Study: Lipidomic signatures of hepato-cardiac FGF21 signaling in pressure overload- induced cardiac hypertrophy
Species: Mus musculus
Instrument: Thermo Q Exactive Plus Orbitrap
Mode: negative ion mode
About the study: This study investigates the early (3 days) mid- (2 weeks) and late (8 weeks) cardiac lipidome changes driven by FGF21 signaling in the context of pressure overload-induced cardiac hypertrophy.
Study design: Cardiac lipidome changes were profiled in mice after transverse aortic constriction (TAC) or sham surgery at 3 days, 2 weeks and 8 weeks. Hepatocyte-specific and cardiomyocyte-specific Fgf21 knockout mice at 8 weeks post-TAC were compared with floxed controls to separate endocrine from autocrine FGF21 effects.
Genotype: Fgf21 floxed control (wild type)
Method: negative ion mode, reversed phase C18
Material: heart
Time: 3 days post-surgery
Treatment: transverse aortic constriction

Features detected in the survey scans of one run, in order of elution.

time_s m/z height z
898 1467.9327 6.4e4 -
899 793.6155 1.3e5 -
899 722.4720 1.0e5 2
899 734.4722 2.1e5 2
902 740.6787 6.6e4 1
905 1032.8022 7.2e4 -
905 892.7417 7.2e4 -
906 879.4597 1.2e5 1
906 779.5815 1.1e5 1
906 1433.9501 7.5e4 1
906 1369.9179 7.1e4 1
907 696.6520 1.0e5 1
908 1457.9504 8.3e4 1
908 785.4952 8.1e4 2
908 218.9880 7.5e4 -
909 1483.9649 2.2e5 1
910 200.8580 2.0e5 -
910 258.9009 6.3e4 -
911 1040.8059 9.1e4 1
911 710.4717 2.4e5 2
913 1013.7795 1.4e5 1
914 1476.4231 1.7e5 2
914 1432.9356 7.0e4 -
915 1120.2113 8.5e4 -
916 695.4665 7.7e4 -
916 483.0454 6.4e4 -
916 680.6570 8.0e4 -
917 1155.8286 7.3e4 2
917 232.9617 2.8e5 -
918 1180.8373 1.0e5 2
918 1169.3387 9.1e4 2
919 722.6676 2.4e5 1
920 1409.9500 1.3e5 1
920 1236.3572 1.5e5 1
922 879.4596 7.8e4 -
923 339.0087 7.1e4 -
925 1461.9814 1.9e5 1
925 201.8582 9.9e4 -
925 481.3328 7.4e4 -
925 218.9880 1.1e5 -
